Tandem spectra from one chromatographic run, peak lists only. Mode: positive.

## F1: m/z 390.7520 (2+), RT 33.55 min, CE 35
- S (> 30 %): 244.193, 341.304, 440.400, 537.409
- W (≤ 5 %): 228.090, 323.432, 382.036, 538.347, 553.471, 634.446

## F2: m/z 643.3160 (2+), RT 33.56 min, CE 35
- S (> 30 %): 538.577, 587.014, 961.551
- M (5–30 %): 363.268, 478.402, 634.629, 751.326, 923.477, 962.588, 1075.542

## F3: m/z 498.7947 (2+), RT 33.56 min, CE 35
- S (> 30 %): 490.051
- M (5–30 %): 247.066, 360.309, 481.519, 620.467, 637.486, 732.920, 733.663, 740.462, 750.615

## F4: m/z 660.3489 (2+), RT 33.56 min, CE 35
- S (> 30 %): 537.406, 552.339, 642.447, 1076.657
- M (5–30 %): 244.235, 440.357, 552.992, 570.391, 860.607, 1058.428

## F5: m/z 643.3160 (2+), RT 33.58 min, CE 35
- S (> 30 %): 538.510, 586.892, 587.496, 751.411, 961.535, 962.598
- M (5–30 %): 478.285, 923.512, 1075.533, 1076.608

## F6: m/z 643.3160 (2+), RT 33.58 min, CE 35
- S (> 30 %): 587.061, 961.494
- M (5–30 %): 363.331, 538.494, 587.966, 634.586, 751.375, 923.478, 962.528, 1075.543

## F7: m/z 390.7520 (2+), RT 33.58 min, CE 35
- S (> 30 %): 244.124, 341.233, 440.318, 537.401
- M (5–30 %): 342.217, 441.396, 538.399
- W (≤ 5 %): 245.243, 553.454, 634.601

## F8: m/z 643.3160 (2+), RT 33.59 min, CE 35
- S (> 30 %): 587.149, 634.735, 961.542, 962.547
- M (5–30 %): 363.232, 538.537, 588.090, 751.414, 923.463, 1075.556

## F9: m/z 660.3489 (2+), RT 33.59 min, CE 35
- S (> 30 %): 537.476, 552.511
- M (5–30 %): 244.130, 570.310, 642.338, 643.002, 1058.639, 1059.535, 1076.621, 1077.708

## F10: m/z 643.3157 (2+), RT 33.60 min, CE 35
- S (> 30 %): 587.032, 751.352, 961.587, 962.610
- M (5–30 %): 538.491, 587.898, 634.440, 635.166, 923.503, 1075.525

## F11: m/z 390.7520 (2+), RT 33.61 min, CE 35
- S (> 30 %): 244.151, 341.291, 440.283, 537.419
- M (5–30 %): 441.333, 538.514, 553.369
- W (≤ 5 %): 245.187, 342.357, 634.520

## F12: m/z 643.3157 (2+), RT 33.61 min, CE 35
- S (> 30 %): 538.663, 587.178, 961.543, 962.557
- M (5–30 %): 529.800, 634.757, 751.398, 923.493, 963.702, 1076.552

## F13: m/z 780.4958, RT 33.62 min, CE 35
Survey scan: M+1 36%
- S (> 30 %): 244.093, 440.281, 537.434, 538.473
- M (5–30 %): 323.240, 441.350, 519.474, 520.573, 553.318, 763.559

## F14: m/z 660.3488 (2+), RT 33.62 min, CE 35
- S (> 30 %): 537.473, 552.560, 642.588
- M (5–30 %): 244.124, 570.584, 579.560, 1058.483, 1059.474, 1076.538, 1077.533

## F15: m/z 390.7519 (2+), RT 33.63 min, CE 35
- S (> 30 %): 244.114, 341.272, 440.257, 537.378
- M (5–30 %): 342.337, 441.386, 538.405
- W (≤ 5 %): 245.207, 553.348, 634.454

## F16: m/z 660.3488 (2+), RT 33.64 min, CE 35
- S (> 30 %): 537.521, 552.514, 642.535, 1076.529
- M (5–30 %): 244.075, 570.495, 651.432, 860.581, 1058.503, 1059.551

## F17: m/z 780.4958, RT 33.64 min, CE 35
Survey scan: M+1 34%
- S (> 30 %): 244.103, 440.289, 537.397, 538.558
- M (5–30 %): 323.362, 509.450, 519.502, 553.335, 763.474, 764.525

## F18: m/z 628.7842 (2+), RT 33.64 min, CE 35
- S (> 30 %): 520.791
- M (5–30 %): 505.812, 530.006, 538.750, 601.842, 610.761, 932.512
- W (≤ 5 %): 506.797, 511.812, 616.293

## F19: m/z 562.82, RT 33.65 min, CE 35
- S (> 30 %): 545.385, 554.035
- M (5–30 %): 247.105, 360.158, 473.231, 488.044, 544.166, 546.113, 553.432
- W (≤ 5 %): 496.911

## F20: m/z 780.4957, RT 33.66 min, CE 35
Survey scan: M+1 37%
- S (> 30 %): 440.296, 537.412
- M (5–30 %): 244.207, 323.338, 441.372, 519.458, 538.530, 553.350, 763.500, 764.388

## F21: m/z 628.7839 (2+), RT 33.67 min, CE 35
- S (> 30 %): 505.779, 520.760
- M (5–30 %): 511.778, 529.780, 538.736, 568.221, 601.818, 610.803, 616.008, 932.588

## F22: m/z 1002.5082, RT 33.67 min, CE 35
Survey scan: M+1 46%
- S (> 30 %): 768.423, 769.395, 786.424
- M (5–30 %): 541.224, 750.415, 751.408, 758.371, 949.947, 984.529
- W (≤ 5 %): 883.555

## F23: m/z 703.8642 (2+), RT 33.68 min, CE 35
- S (> 30 %): 244.198, 580.944, 595.947, 622.944, 677.174, 685.241, 967.623, 1145.649, 1163.559
- M (5–30 %): 1164.652

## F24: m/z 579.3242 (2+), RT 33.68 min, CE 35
- S (> 30 %): 244.115, 537.312, 552.404, 561.420, 570.228, 896.443, 914.496
- M (5–30 %): 718.543, 860.629, 897.563

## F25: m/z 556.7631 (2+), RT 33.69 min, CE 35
- S (> 30 %): 433.783, 448.723, 466.675, 538.506, 788.618
- M (5–30 %): 439.817, 457.826, 505.827, 662.988, 765.644

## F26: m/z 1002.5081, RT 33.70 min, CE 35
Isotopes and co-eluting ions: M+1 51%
- S (> 30 %): 768.388, 769.477, 786.428
- M (5–30 %): 561.323, 750.182, 751.452, 866.094, 984.551, 985.433
- W (≤ 5 %): 541.390

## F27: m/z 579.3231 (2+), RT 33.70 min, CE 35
- S (> 30 %): 244.112, 537.341, 552.331, 561.469, 570.373, 896.526, 914.494
- M (5–30 %): 553.020, 860.579, 897.580

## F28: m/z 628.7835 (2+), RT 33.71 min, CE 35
- S (> 30 %): 520.827, 538.780
- M (5–30 %): 505.689, 511.807, 529.877, 610.557, 701.388, 751.075, 852.512, 932.702

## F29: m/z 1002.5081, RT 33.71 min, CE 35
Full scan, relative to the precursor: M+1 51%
- S (> 30 %): 768.463, 769.400, 770.404, 786.391, 787.439
- M (5–30 %): 750.419, 751.387, 752.373, 984.552, 985.483

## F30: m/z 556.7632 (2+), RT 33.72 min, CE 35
- S (> 30 %): 433.773, 448.763, 466.725
- M (5–30 %): 439.842, 457.719, 538.613, 788.593
- W (≤ 5 %): 529.764, 547.008, 765.545

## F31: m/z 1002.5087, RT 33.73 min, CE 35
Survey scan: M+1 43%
- S (> 30 %): 768.406, 769.471, 786.427
- M (5–30 %): 639.396, 750.387, 751.428, 984.485
- W (≤ 5 %): 561.490, 582.279, 655.517

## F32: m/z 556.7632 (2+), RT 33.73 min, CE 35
- S (> 30 %): 433.775, 448.911, 466.913, 538.815
- M (5–30 %): 434.443, 439.848, 457.815, 538.212, 788.591
- W (≤ 5 %): 539.477

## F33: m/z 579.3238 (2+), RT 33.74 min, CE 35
- S (> 30 %): 244.203, 537.353, 552.512, 561.367, 570.358, 896.443, 914.542
- M (5–30 %): 561.990, 860.485, 897.456

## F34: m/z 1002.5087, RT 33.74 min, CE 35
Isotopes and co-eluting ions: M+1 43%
- S (> 30 %): 768.385, 769.435, 770.511, 786.512, 787.503
- M (5–30 %): 751.537, 752.447, 901.632, 967.531, 985.339

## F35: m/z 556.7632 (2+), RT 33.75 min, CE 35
- S (> 30 %): 433.790, 448.761, 466.774
- M (5–30 %): 439.832, 457.772, 538.658, 788.539
- W (≤ 5 %): 449.419, 547.087, 765.571

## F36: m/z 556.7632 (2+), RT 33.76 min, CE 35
- S (> 30 %): 448.867, 466.875
- M (5–30 %): 433.904, 439.962, 538.613, 539.286, 547.844, 788.531
- W (≤ 5 %): 457.611, 458.337

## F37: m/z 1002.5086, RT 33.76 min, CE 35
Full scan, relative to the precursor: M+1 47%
- S (> 30 %): 768.571, 769.436, 770.538, 786.392, 787.481
- M (5–30 %): 750.474, 751.473, 752.402, 984.711, 985.562

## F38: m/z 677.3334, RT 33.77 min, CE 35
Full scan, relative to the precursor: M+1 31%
- S (> 30 %): 512.289, 530.327
- M (5–30 %): 413.121, 431.293, 463.288, 484.059, 494.288, 502.334, 641.211, 659.331

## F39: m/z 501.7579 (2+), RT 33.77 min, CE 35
- S (> 30 %): 403.158, 442.301, 483.566, 490.305, 492.801, 513.305, 561.302, 600.373, 786.321
- M (5–30 %): 472.954

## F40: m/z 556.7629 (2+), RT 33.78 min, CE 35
- S (> 30 %): 433.851, 448.941, 466.852, 538.884
- M (5–30 %): 439.988, 457.696, 788.553
- W (≤ 5 %): 547.765, 765.538, 789.597

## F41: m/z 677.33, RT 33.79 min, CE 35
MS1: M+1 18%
- S (> 30 %): 512.184, 530.252
- M (5–30 %): 413.156, 431.185, 463.251, 494.287, 502.355, 641.459, 659.357, 663.301

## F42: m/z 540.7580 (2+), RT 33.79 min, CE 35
- S (> 30 %): 418.001, 432.989, 522.833, 531.958
- M (5–30 %): 378.750, 531.342
- W (≤ 5 %): 441.765, 459.903, 513.830, 528.693

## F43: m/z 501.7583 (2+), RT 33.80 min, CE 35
- S (> 30 %): 473.274, 483.587, 489.182, 490.348, 492.720, 513.199, 561.273, 600.294, 786.454
- M (5–30 %): 403.177

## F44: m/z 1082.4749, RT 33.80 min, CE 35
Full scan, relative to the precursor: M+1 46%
- S (> 30 %): 768.419, 866.324, 984.534
- M (5–30 %): 750.458, 751.258, 848.338, 849.392, 966.576, 1063.988, 1064.642

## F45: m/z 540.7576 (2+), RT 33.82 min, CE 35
- S (> 30 %): 417.926, 432.771, 433.461, 522.696, 531.811
- M (5–30 %): 378.888, 451.089, 459.989, 523.331
- W (≤ 5 %): 528.111

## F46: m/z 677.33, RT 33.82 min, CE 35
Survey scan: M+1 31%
- S (> 30 %): 512.324, 530.373
- M (5–30 %): 413.153, 463.155, 494.253, 502.278, 529.768, 659.292, 662.986, 666.580

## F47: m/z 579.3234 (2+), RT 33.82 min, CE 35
- S (> 30 %): 244.231, 552.524, 561.583, 570.369, 571.014, 896.424, 897.460, 914.608, 915.528
- M (5–30 %): 537.643

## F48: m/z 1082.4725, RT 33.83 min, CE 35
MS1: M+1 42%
- S (> 30 %): 768.498, 866.424
- M (5–30 %): 750.501, 848.329, 849.384, 947.282, 984.376, 1064.512
- W (≤ 5 %): 830.569, 920.327

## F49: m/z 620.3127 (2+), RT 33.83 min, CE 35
- S (> 30 %): 444.385, 497.401, 512.246, 530.281, 539.317, 545.345, 602.284, 778.395, 796.473, 1107.514

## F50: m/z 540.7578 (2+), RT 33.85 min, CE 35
- S (> 30 %): 417.802, 432.909, 522.819, 531.884
- M (5–30 %): 378.761, 418.421, 450.674
- W (≤ 5 %): 441.792, 459.842, 528.680

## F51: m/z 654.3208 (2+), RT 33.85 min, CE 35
- S (> 30 %): 531.516, 546.516, 636.443
- M (5–30 %): 537.592, 555.484, 564.441, 565.055, 644.789, 645.477
- W (≤ 5 %): 492.513

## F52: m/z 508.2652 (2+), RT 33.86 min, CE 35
- S (> 30 %): 499.491
- M (5–30 %): 442.343, 490.845, 710.506, 866.499
- W (≤ 5 %): 709.852, 711.527, 727.706, 759.373, 867.462

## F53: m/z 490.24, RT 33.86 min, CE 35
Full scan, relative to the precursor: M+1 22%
- S (> 30 %): 436.205
- M (5–30 %): 321.090, 375.186, 376.198, 460.703, 472.261
- W (≤ 5 %): 364.151, 406.268, 417.783, 454.357

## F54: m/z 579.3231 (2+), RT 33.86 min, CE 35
- S (> 30 %): 244.210, 552.602, 561.628, 570.508, 896.499, 914.509, 915.674
- M (5–30 %): 506.652, 538.038, 897.545

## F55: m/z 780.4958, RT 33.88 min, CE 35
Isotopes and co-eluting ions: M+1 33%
- S (> 30 %): 440.311, 537.404
- M (5–30 %): 244.203, 323.282, 393.302, 509.556, 519.443, 553.482, 762.572, 763.509

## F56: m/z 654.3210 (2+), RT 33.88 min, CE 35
- S (> 30 %): 531.419, 546.495, 636.370
- M (5–30 %): 532.056, 555.393, 564.637, 637.037, 645.453
- W (≤ 5 %): 537.386, 744.922

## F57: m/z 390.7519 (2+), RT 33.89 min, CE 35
- S (> 30 %): 244.123, 537.431, 538.430
- M (5–30 %): 245.129, 341.266, 342.304, 440.233, 441.303, 539.474
- W (≤ 5 %): 554.381

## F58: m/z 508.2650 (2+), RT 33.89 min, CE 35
- S (> 30 %): 499.321
- M (5–30 %): 490.544, 491.352, 499.948, 630.382, 710.565, 759.609, 866.544, 867.537, 883.551

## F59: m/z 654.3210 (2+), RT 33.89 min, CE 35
- S (> 30 %): 531.617, 546.642, 636.582
- M (5–30 %): 564.774, 645.594
- W (≤ 5 %): 547.505, 555.345, 573.526, 627.563, 637.537

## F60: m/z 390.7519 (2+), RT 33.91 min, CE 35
- S (> 30 %): 244.136, 341.231, 440.256, 537.437
- W (≤ 5 %): 147.081, 228.208, 381.978, 438.400, 553.344, 634.523

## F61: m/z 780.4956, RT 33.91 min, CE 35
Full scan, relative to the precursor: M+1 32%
- S (> 30 %): 244.113, 440.284, 537.418
- M (5–30 %): 409.233, 519.377, 520.419, 553.304, 634.507, 739.534, 763.295

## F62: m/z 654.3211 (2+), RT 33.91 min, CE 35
- S (> 30 %): 531.629, 546.471, 636.368
- M (5–30 %): 555.424, 564.391, 637.097, 645.290
- W (≤ 5 %): 537.398, 601.311, 627.370

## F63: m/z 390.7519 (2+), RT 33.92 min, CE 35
- S (> 30 %): 244.135, 537.430, 538.424
- M (5–30 %): 245.226, 341.257, 342.242, 440.330, 441.294, 539.406
- W (≤ 5 %): 635.495

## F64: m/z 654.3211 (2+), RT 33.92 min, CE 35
- S (> 30 %): 531.581, 546.593, 636.654
- M (5–30 %): 555.793, 564.649, 645.418, 646.347
- W (≤ 5 %): 453.881, 547.470, 573.942

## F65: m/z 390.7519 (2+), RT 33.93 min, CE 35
- S (> 30 %): 244.200, 341.241, 440.323, 537.426
- W (≤ 5 %): 343.295, 382.071, 538.444, 553.397, 634.482

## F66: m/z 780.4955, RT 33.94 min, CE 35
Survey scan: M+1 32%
- S (> 30 %): 244.154, 440.271, 537.442
- M (5–30 %): 323.363, 393.423, 509.406, 519.414, 553.518, 762.466, 763.553

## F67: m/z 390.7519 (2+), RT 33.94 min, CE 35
- S (> 30 %): 244.145, 341.258, 441.285, 537.411, 538.438
- M (5–30 %): 245.213, 342.294, 440.287, 539.423
- W (≤ 5 %): 382.581

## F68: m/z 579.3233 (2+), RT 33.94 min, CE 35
- S (> 30 %): 244.161, 537.511, 552.632, 561.579, 570.541, 896.466, 914.534, 915.639
- M (5–30 %): 718.458, 897.601

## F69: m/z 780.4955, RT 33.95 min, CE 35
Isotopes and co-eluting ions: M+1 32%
- S (> 30 %): 441.231, 537.511, 538.453, 764.495
- M (5–30 %): 244.141, 245.123, 440.307, 519.397, 520.449, 539.423

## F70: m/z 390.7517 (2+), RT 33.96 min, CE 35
- S (> 30 %): 244.198, 341.271, 440.369, 537.407
- W (≤ 5 %): 147.038, 228.249, 381.823, 538.540, 553.411, 634.629

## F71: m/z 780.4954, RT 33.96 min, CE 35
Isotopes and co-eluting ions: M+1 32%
- S (> 30 %): 244.141, 441.286, 537.417, 538.462
- M (5–30 %): 245.209, 440.313, 520.471, 539.448, 764.495, 765.439

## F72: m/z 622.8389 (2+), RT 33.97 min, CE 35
- S (> 30 %): 244.144, 580.924, 596.039, 805.500, 983.553, 1001.560
- M (5–30 %): 440.380, 605.012, 787.492, 947.522

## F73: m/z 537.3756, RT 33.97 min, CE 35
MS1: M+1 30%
- S (> 30 %): 323.362, 519.378
- M (5–30 %): 341.343, 393.278, 424.487, 509.496, 520.330
- W (≤ 5 %): 422.407, 500.963, 525.187

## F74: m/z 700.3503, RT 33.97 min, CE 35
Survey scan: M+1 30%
- S (> 30 %): 230.165, 471.277
- M (5–30 %): 372.152, 453.157, 671.403, 681.658, 682.386, 683.622, 687.838, 690.505

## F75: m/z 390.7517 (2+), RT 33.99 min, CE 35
- S (> 30 %): 244.147, 341.233, 440.275, 537.440, 538.406
- M (5–30 %): 245.118, 342.304, 441.339
- W (≤ 5 %): 553.321, 634.471

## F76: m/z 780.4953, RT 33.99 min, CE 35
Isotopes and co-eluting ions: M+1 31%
- S (> 30 %): 441.281, 537.545, 538.497
- M (5–30 %): 244.117, 245.239, 440.317, 520.460, 539.525, 554.467, 764.548

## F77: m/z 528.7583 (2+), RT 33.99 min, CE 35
- S (> 30 %): 462.878, 924.582, 925.593
- M (5–30 %): 407.499, 519.745, 520.473, 591.497, 650.347, 754.440, 811.413

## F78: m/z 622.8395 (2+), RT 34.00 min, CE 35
- S (> 30 %): 595.945, 805.538, 983.488, 1001.534
- M (5–30 %): 244.117, 440.371, 580.807, 604.914, 613.532, 787.506

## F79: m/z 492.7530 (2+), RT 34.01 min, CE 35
- S (> 30 %): 838.446
- M (5–30 %): 438.006, 448.272, 461.204, 483.787, 524.248, 638.381, 656.376, 672.036, 739.297

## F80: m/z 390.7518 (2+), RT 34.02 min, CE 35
- S (> 30 %): 244.089, 341.267, 440.262, 537.399
- M (5–30 %): 342.277, 441.317, 538.397
- W (≤ 5 %): 245.195, 553.329, 634.498

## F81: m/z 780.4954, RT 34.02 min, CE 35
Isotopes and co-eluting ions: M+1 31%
- S (> 30 %): 244.153, 440.273, 537.446
- M (5–30 %): 323.278, 441.333, 519.424, 520.440, 538.450, 553.431, 763.525

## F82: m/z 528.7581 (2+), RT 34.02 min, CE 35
- S (> 30 %): 462.777, 924.507
- M (5–30 %): 463.384, 520.131, 591.392, 650.438, 754.432, 755.530, 813.543, 925.515

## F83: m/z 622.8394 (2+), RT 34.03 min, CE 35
- S (> 30 %): 244.194, 595.830, 805.469, 983.541, 1001.566
- M (5–30 %): 540.973, 580.928, 604.716, 947.574, 1002.501

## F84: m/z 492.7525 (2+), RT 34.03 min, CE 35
- S (> 30 %): 838.553
- M (5–30 %): 438.051, 461.253, 483.752, 484.461, 524.378, 638.369, 656.559, 663.150, 672.114

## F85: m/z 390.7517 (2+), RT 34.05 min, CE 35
- S (> 30 %): 244.118, 341.274, 440.267, 537.364
- M (5–30 %): 245.195, 342.203, 441.398, 538.504
- W (≤ 5 %): 553.357, 634.527

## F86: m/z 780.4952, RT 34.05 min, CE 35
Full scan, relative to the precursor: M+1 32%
- S (> 30 %): 244.111, 440.283, 537.415, 538.500
- M (5–30 %): 323.266, 509.519, 519.456, 553.348, 762.657, 763.555

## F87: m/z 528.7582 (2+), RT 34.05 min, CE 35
- S (> 30 %): 462.909, 924.555, 925.638
- M (5–30 %): 466.416, 520.120, 591.524, 650.413, 754.348, 811.436, 813.450

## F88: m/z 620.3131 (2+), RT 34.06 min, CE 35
- S (> 30 %): 444.424, 530.469, 539.381, 545.476, 796.383, 945.595, 1107.655
- M (5–30 %): 511.989, 602.088, 778.366

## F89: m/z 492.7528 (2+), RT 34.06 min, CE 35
- S (> 30 %): 838.438
- M (5–30 %): 438.043, 442.450, 461.225, 483.880, 524.402, 638.315, 656.359, 663.007, 671.809

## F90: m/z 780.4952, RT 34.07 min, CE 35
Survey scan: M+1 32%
- S (> 30 %): 244.086, 440.258, 537.403, 538.505
- M (5–30 %): 323.298, 441.307, 509.428, 519.476, 553.422, 763.554

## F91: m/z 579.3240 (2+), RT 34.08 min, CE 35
- S (> 30 %): 244.140, 537.382, 552.488, 561.565, 570.472, 896.495, 914.549
- M (5–30 %): 440.336, 543.424, 860.543

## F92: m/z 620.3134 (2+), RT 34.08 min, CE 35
- S (> 30 %): 444.267, 512.189, 530.302, 539.316, 545.347, 796.490, 1107.574
- M (5–30 %): 497.192, 602.419, 945.432

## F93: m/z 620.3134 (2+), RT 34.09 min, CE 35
- S (> 30 %): 444.298, 512.466, 530.538, 539.476, 545.611, 554.537, 602.299, 796.432, 1107.577
- M (5–30 %): 1089.585

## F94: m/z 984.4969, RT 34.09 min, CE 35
- S (> 30 %): 820.500, 838.461
- M (5–30 %): 551.325, 739.326, 800.439, 802.314, 803.392, 821.613, 966.507, 967.460

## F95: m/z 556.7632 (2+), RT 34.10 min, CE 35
- S (> 30 %): 433.760, 448.729, 466.718
- M (5–30 %): 439.687, 457.683, 538.222, 538.828, 788.553
- W (≤ 5 %): 546.898, 765.441

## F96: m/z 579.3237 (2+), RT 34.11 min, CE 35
- S (> 30 %): 244.196, 537.297, 552.476, 561.490, 570.357, 896.470, 914.570
- M (5–30 %): 543.611, 860.556, 897.592

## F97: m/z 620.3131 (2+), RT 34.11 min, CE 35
- S (> 30 %): 444.337, 512.414, 530.458, 539.424, 602.437, 796.454, 1107.559
- M (5–30 %): 497.451, 554.373, 1089.652

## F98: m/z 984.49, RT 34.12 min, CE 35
- S (> 30 %): 820.496, 838.481
- M (5–30 %): 721.501, 739.411, 800.438, 802.356, 803.419, 821.532, 966.441, 967.530

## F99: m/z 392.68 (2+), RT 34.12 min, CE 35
- S (> 30 %): 229.000, 343.779, 383.702, 443.303, 458.369, 556.287
- M (5–30 %): 201.167, 538.443, 539.427, 540.438

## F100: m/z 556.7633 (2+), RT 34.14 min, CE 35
- S (> 30 %): 448.762, 466.814, 538.626
- M (5–30 %): 433.742, 439.777, 457.763, 788.471
- W (≤ 5 %): 450.061, 636.386, 765.545

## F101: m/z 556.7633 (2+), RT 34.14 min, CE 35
- S (> 30 %): 433.916, 448.864, 466.864, 538.789
- M (5–30 %): 439.798, 457.937, 547.707, 788.495
- W (≤ 5 %): 765.368, 789.575

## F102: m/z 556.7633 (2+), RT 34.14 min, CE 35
- S (> 30 %): 434.034, 448.982, 466.999, 538.963
- M (5–30 %): 440.065, 449.824, 457.988, 547.926, 788.558
- W (≤ 5 %): 789.556

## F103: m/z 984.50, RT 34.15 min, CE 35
- S (> 30 %): 820.442, 838.460
- M (5–30 %): 739.393, 800.479, 802.523, 803.518, 821.473, 966.596, 967.625
- W (≤ 5 %): 551.459

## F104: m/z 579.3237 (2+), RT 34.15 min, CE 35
- S (> 30 %): 244.170, 552.555, 561.614, 570.497, 860.570, 896.636, 914.594
- M (5–30 %): 614.984, 897.654, 915.499

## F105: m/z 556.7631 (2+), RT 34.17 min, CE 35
- S (> 30 %): 433.793, 448.800, 466.771, 538.654
- M (5–30 %): 439.763, 457.742, 788.569
- W (≤ 5 %): 450.064, 765.443, 801.421

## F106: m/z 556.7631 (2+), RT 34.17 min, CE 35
- S (> 30 %): 433.901, 448.888, 466.882, 538.760
- M (5–30 %): 439.826, 457.737, 547.736, 788.554
- W (≤ 5 %): 529.890, 765.539

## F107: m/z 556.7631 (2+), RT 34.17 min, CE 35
- S (> 30 %): 448.986, 466.971
- M (5–30 %): 433.797, 434.406, 440.023, 457.948, 538.655, 539.258, 547.757, 788.581

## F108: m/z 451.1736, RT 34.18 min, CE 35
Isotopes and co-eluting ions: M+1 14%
- S (> 30 %): 415.248, 433.122
- W (≤ 5 %): 247.170, 337.136, 397.181, 441.520

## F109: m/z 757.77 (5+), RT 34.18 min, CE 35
- S (> 30 %): 743.184, 1963.826
- M (5–30 %): 714.161, 721.279, 871.864, 876.562, 880.976, 1974.800, 1985.318, 1994.179

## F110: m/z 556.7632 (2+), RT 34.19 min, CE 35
- S (> 30 %): 433.926, 448.907, 466.883, 538.668
- M (5–30 %): 439.942, 457.822, 539.311, 788.551
- W (≤ 5 %): 529.899, 547.799

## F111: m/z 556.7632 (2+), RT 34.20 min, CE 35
- S (> 30 %): 433.938, 448.939, 466.969, 538.867
- M (5–30 %): 547.733, 788.542
- W (≤ 5 %): 439.889, 449.967, 457.733, 789.527

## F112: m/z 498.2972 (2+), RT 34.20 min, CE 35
- S (> 30 %): 244.214, 489.373, 489.984, 735.581, 752.519
- M (5–30 %): 425.421, 556.422, 734.838, 736.606, 753.557

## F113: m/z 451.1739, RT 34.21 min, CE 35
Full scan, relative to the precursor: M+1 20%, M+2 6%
- S (> 30 %): 415.163, 433.136
- W (≤ 5 %): 247.007, 337.157, 397.182, 433.885, 439.117

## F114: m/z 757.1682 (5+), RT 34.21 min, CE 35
- S (> 30 %): 703.441, 707.341, 710.885, 714.325, 725.206, 743.073, 867.474, 872.094, 876.598, 880.962

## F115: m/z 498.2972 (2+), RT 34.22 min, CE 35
- S (> 30 %): 244.199, 489.487, 735.563, 752.504
- M (5–30 %): 440.274, 539.420, 556.482, 734.716, 753.605
- W (≤ 5 %): 736.561

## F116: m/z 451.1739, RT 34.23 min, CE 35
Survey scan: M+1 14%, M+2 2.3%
- S (> 30 %): 415.236, 433.139
- W (≤ 5 %): 247.051, 337.055, 397.116

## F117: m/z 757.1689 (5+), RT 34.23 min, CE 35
- S (> 30 %): 707.279, 710.717, 714.317, 739.493, 743.106, 867.405, 872.056, 876.551, 881.106, 896.967

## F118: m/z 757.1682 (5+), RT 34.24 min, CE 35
- S (> 30 %): 710.704, 714.267, 742.927, 822.420, 863.114, 867.477, 872.084, 876.496, 1950.765, 1992.467

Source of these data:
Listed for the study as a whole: food metagenome, blank sample
MS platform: LTQ-FT (Thermo Fisher Scientific)
Sample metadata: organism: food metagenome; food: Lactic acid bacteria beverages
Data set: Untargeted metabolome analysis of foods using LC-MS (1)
